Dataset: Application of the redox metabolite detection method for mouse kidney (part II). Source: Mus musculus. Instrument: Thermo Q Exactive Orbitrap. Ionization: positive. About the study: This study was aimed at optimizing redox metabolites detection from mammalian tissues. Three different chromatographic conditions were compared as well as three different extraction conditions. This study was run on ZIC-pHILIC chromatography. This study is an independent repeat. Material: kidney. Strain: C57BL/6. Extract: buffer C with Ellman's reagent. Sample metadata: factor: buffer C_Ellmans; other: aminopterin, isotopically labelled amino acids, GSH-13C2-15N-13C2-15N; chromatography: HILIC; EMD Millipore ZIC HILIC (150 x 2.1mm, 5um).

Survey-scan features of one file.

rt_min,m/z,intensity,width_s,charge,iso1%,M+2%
3.49,215.158,7.6e4,29,-,-,-
3.49,239.096,7.5e4,7,-,-,-
3.52,410.940,6.6e5,23,1,18,-
3.52,353.120,2.4e5,99,-,-,-
3.52,847.757,2.0e5,75,-,-,-
3.52,610.184,1.4e5,51,-,-,-
3.52,445.726,1.3e5,20,-,-,-
3.52,794.722,9.9e4,13,-,-,-
3.52,845.180,9.8e4,20,-,-,-
3.52,84.620,6.0e4,10,-,-,-
3.54,139.050,6.5e5,20,-,-,-
3.54,125.096,5.0e5,23,-,-,-
3.54,121.040,4.1e5,22,-,-,-
3.54,875.789,3.7e5,83,-,-,-
3.54,841.950,2.4e5,17,-,-,-
3.57,446.004,4.3e5,19,-,-,-
3.57,428.951,1.4e5,19,-,-,-
3.57,446.237,1.2e5,9,-,-,-
3.57,396.187,1.1e5,26,-,-,-
3.57,187.096,8.8e4,20,-,-,-
3.59,167.081,2.6e5,20,-,-,-
3.59,414.141,2.0e5,29,-,-,-
3.59,240.179,1.5e5,23,-,-,-
3.59,459.975,1.4e5,33,-,-,-
3.59,157.122,7.4e4,13,-,-,-
3.61,308.090,2.6e5,28,-,-,-
3.61,143.107,1.6e5,49,-,-,-
3.61,538.164,1.4e5,25,-,-,-
3.61,253.143,1.4e5,20,-,-,-
3.61,354.176,1.1e5,22,-,-,-
3.61,101.071,1.0e5,14,-,-,-
3.61,240.036,8.9e4,6,-,-,-
3.61,214.180,8.3e4,26,-,-,-
3.61,78.286,7.2e4,13,-,-,-
3.61,81.729,7.0e4,17,-,-,-
3.64,160.133,3.3e5,19,-,-,-
3.64,306.111,1.7e5,26,-,-,-
3.64,403.233,1.6e5,73,-,-,-
3.64,320.142,1.4e5,28,-,-,-
3.64,245.149,1.3e5,14,-,-,-
3.64,241.154,9.7e4,23,-,-,-
3.64,151.061,9.7e4,23,-,-,-
3.64,730.166,9.2e4,9,-,-,-
3.64,896.770,7.6e4,12,-,-,-
3.64,488.358,6.3e4,10,-,-,-
3.66,286.103,1.3e5,17,-,-,-
3.66,418.947,9.6e4,12,-,-,-
3.66,446.227,9.5e4,7,-,-,-
3.66,473.320,9.0e4,14,-,-,-
3.66,399.347,8.1e4,10,-,-,-
3.66,121.966,7.5e4,27,-,-,-
3.69,265.121,2.4e5,29,-,-,-
3.69,149.071,1.1e5,17,-,-,-
3.69,380.241,9.9e4,27,-,-,-
3.69,157.134,7.5e4,16,-,-,-
3.69,186.089,7.2e4,6,-,-,-
3.69,322.295,5.1e4,10,-,-,-
3.71,377.145,3.9e5,22,-,-,-
3.71,142.086,2.2e5,20,-,-,-
3.71,421.959,1.6e5,54,-,-,-
3.71,154.061,1.2e5,16,-,-,-
3.71,180.110,1.1e5,162,-,-,-
3.71,171.185,8.4e4,12,-,-,-
3.71,493.980,7.2e4,12,-,-,-
3.71,167.107,6.5e4,19,-,-,-
3.71,206.066,5.9e4,14,-,-,-
3.73,297.144,1.9e5,36,-,-,-
3.73,437.934,1.1e5,14,-,-,-
3.73,100.039,9.6e4,12,-,-,-
3.73,183.078,7.9e4,13,-,-,-
3.73,136.105,7.1e4,17,-,-,-
3.73,115.075,7.0e4,17,-,-,-
3.76,222.079,1.7e5,25,-,-,-
3.76,114.128,8.2e4,14,-,-,-
3.76,317.149,6.3e4,12,-,-,-
3.78,113.071,5.0e5,16,-,-,-
3.78,168.065,9.8e4,22,-,-,-
3.78,174.076,8.7e4,14,-,-,-
3.78,416.373,7.6e4,14,-,-,-
3.78,90.658,7.3e4,26,-,-,-
3.78,378.150,6.8e4,14,-,-,-
3.78,191.111,5.4e4,9,-,-,-
3.78,310.165,5.0e4,7,-,-,-
3.81,491.983,6.6e5,54,1,26,-
3.81,409.183,1.3e5,172,-,-,-
3.83,414.235,4.0e5,10,-,-,-
3.83,413.784,3.4e5,9,-,-,-
3.83,127.087,2.7e5,16,-,-,-
3.83,90.659,8.2e4,42,-,-,-
3.83,226.097,6.6e4,17,-,-,-
3.83,123.117,5.5e4,9,-,-,-
3.86,131.034,6.5e5,14,-,-,-
3.86,231.134,1.9e5,4,-,-,-
3.86,85.028,6.2e4,14,-,-,-
3.88,150.112,6.0e5,17,-,-,-
3.88,240.102,3.3e5,17,-,-,-
3.88,118.123,3.1e5,16,-,-,-
3.88,215.066,2.4e5,33,-,-,-
3.88,489.397,1.2e5,61,-,-,-
3.88,155.081,9.0e4,13,-,-,-
